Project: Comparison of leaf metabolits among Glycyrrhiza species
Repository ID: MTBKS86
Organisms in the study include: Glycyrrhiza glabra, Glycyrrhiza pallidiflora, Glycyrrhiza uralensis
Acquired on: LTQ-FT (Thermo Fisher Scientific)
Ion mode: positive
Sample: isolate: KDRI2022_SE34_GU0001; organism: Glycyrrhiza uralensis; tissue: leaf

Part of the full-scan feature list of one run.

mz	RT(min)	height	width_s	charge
806.412	42.37	8.4e4	12	1
811.366	42.37	7.6e4	12	1
811.394	42.37	7.5e4	12	1
403.216	42.37	2.8e4	12	2
771.417	42.37	2.3e4	10	-
890.529	42.37	2.1e4	21	-
890.496	42.37	2.0e4	21	1
753.406	42.37	1.9e4	10	-
405.693	42.37	1.9e4	12	-
1124.599	42.37	1.8e4	57	-
599.307	42.37	1.8e4	10	-
308.001	42.41	5.6e4	26	-
948.518	42.41	2.7e4	12	1
404.207	42.41	2.6e4	10	1
409.162	42.41	2.4e4	10	-
379.039	42.41	2.3e4	32	-
953.473	42.41	1.7e4	12	-
380.032	42.44	4.4e4	37	-
753.328	42.44	1.9e4	16	1
599.410	42.47	8.2e4	10	1
379.181	42.47	6.4e4	11	-
937.459	42.47	6.2e4	11	1
937.423	42.47	5.9e4	11	1
377.042	42.47	2.9e4	27	-
468.740	42.47	1.9e4	10	-
355.117	42.51	8.4e4	7	-
699.357	42.51	6.2e4	11	1
379.187	42.51	3.9e4	11	-
959.464	42.51	3.7e4	12	1
694.402	42.54	7.1e4	9	1
397.201	42.61	4.1e4	7	-
399.222	42.61	2.1e4	10	-
379.039	42.61	2.0e4	9	-
441.191	42.61	1.9e4	7	-
400.220	42.63	7.0e4	8	-
399.206	42.63	6.1e4	8	-
357.119	42.65	4.2e4	8	-
416.232	42.65	2.4e4	8	-
260.099	42.67	2.7e4	4	-
345.097	42.67	2.2e4	8	-
327.152	42.70	4.5e4	5	1
449.269	42.72	3.6e4	5	-
975.518	42.74	5.9e4	9	2
1147.652	42.74	4.9e4	8	1
787.419	42.74	4.3e4	9	1
1169.633	42.74	3.9e4	13	1
384.207	42.74	3.4e4	5	-
313.144	42.74	3.1e4	9	-
451.284	42.74	2.9e4	12	-
593.303	42.74	2.5e4	16	2
709.374	42.74	2.4e4	9	-
765.398	42.74	1.9e4	9	-
259.092	42.76	9.0e4	10	1
259.095	42.76	6.8e4	10	1
784.411	42.76	5.6e4	12	2
327.152	42.76	4.3e4	8	-
782.423	42.76	3.7e4	9	1
1167.126	42.76	2.9e4	8	2
315.152	42.76	2.5e4	10	-
393.206	42.76	1.9e4	10	-
271.187	42.78	6.2e4	5	1
782.449	42.78	3.0e4	12	-
539.578	42.78	1.7e4	10	-
400.220	42.83	3.8e4	12	-
355.118	42.83	2.8e4	7	-
763.421	42.83	2.7e4	8	-
271.188	42.85	7.3e4	12	1
416.243	42.85	5.9e4	10	-
399.206	42.85	3.5e4	10	-
271.183	42.85	1.8e4	12	-
382.209	42.85	1.7e4	9	-
777.404	42.87	3.2e4	13	1
235.181	42.89	5.5e4	14	-
249.206	42.89	1.8e4	13	-
325.144	42.91	3.2e4	12	-
609.272	42.91	2.5e4	30	1
772.449	42.91	1.9e4	11	-
381.196	42.94	3.6e4	13	1
379.039	42.94	2.1e4	22	-
779.420	42.96	4.1e4	8	-
380.032	42.96	4.0e4	9	-
609.257	42.96	3.8e4	25	1
811.420	42.96	3.7e4	25	-
774.465	42.96	2.0e4	8	-
1123.595	42.96	1.8e4	12	-
309.998	42.98	4.4e4	25	-
810.902	42.98	2.3e4	18	2
235.180	43.00	5.9e4	20	1
381.202	43.00	2.1e4	14	-
790.460	43.00	2.0e4	9	-
235.177	43.02	3.4e4	21	-
285.076	43.02	2.4e4	4	-
795.415	43.02	2.3e4	14	1
235.181	43.07	5.2e4	8	1
301.064	43.07	4.5e4	10	1
285.076	43.07	2.5e4	7	-
767.307	43.07	2.4e4	16	-
937.480	43.07	2.2e4	8	-
271.188	43.13	1.8e4	9	-
380.032	43.18	4.3e4	22	-
665.351	43.18	4.2e4	14	1
793.399	43.18	3.4e4	9	1
315.049	43.18	2.8e4	7	-
377.042	43.18	2.3e4	7	-
327.159	43.22	6.5e4	11	1
299.049	43.24	8.9e4	12	1
356.118	43.24	5.7e4	12	-
308.001	43.24	5.4e4	38	-
299.053	43.24	5.1e4	15	1
357.134	43.27	3.0e4	23	-
372.121	43.27	2.1e4	12	-
315.043	43.33	3.1e4	13	1
315.051	43.38	9.3e4	5	-
1093.539	43.38	3.9e4	9	1
763.386	43.38	2.9e4	9	1
754.331	43.38	1.8e4	22	-
758.470	43.40	7.6e4	8	1
705.421	43.40	4.6e4	9	1
767.307	43.40	3.3e4	8	1
367.227	43.40	3.3e4	8	1
543.368	43.40	2.9e4	11	1
763.412	43.40	2.8e4	11	1
723.432	43.40	2.5e4	9	1
1050.585	43.44	2.2e4	13	1
753.328	43.47	4.1e4	28	-
235.181	43.49	6.9e4	40	1
489.285	43.49	1.8e4	9	-
479.279	43.51	6.4e4	9	1
380.032	43.51	4.2e4	17	-
701.372	43.51	3.7e4	8	-
529.277	43.51	3.2e4	13	1
696.417	43.51	2.9e4	11	-
501.262	43.51	2.3e4	7	-
496.306	43.51	2.1e4	9	-
1118.724	43.51	1.8e4	13	1
721.416	43.54	5.9e4	13	1
379.039	43.54	1.9e4	14	-
1123.597	43.54	1.9e4	24	1
371.103	43.54	1.8e4	8	-
703.406	43.54	1.7e4	17	1
1125.555	43.54	1.7e4	19	-
779.405	43.56	8.9e4	17	1
774.450	43.56	7.7e4	16	1
774.425	43.56	6.7e4	16	1
779.380	43.56	6.5e4	17	1
308.002	43.56	4.1e4	10	-
235.177	43.56	3.5e4	34	1
739.427	43.56	3.2e4	16	1
342.140	43.56	2.5e4	9	-
389.699	43.56	2.2e4	12	2
387.232	43.56	2.1e4	13	2
387.222	43.56	1.9e4	16	2
235.181	43.59	6.3e4	7	1
376.035	43.59	2.6e4	51	-
389.710	43.59	2.3e4	15	2
810.373	43.59	2.3e4	21	2
749.409	43.59	2.2e4	7	-
559.363	43.59	1.8e4	13	-
341.130	43.62	8.6e4	7	1
863.514	43.62	6.5e4	9	1
341.135	43.62	5.3e4	7	-
677.351	43.62	3.6e4	12	-
777.404	43.62	3.0e4	10	1
795.452	43.62	2.9e4	10	1
858.559	43.62	2.7e4	13	1
863.465	43.62	1.9e4	9	1
790.496	43.62	1.7e4	12	-
781.323	43.64	3.5e4	17	1
993.403	43.66	4.7e4	7	1
796.418	43.66	2.6e4	17	-
811.447	43.66	1.9e4	17	-
329.058	43.68	7.0e4	5	1
1123.549	43.68	6.2e4	9	1
308.001	43.68	6.0e4	29	-
790.460	43.68	4.7e4	9	1
791.191	43.68	2.7e4	13	1
341.140	43.71	5.4e4	4	-
1139.543	43.71	5.1e4	13	1
769.250	43.71	3.7e4	13	1
1153.371	43.71	3.5e4	11	1
329.063	43.73	5.8e4	16	1
387.132	43.77	4.1e4	4	1
791.217	43.77	2.4e4	14	-
329.058	43.79	9.4e4	12	1
788.223	43.79	1.8e4	11	2
386.137	43.82	7.0e4	17	-
795.415	43.82	6.3e4	9	-
309.998	43.82	4.0e4	14	1
387.125	43.82	2.0e4	12	-
385.112	43.84	3.5e4	16	-
937.477	43.84	2.5e4	8	-
795.400	43.84	2.2e4	9	1
795.373	43.84	1.9e4	8	-
689.351	43.86	4.5e4	8	1
879.509	43.86	2.8e4	8	-
649.358	43.88	3.5e4	8	-
684.397	43.88	1.9e4	7	-
313.143	43.90	2.1e4	4	-
765.437	43.93	7.4e4	8	1
1169.634	43.93	4.0e4	15	1
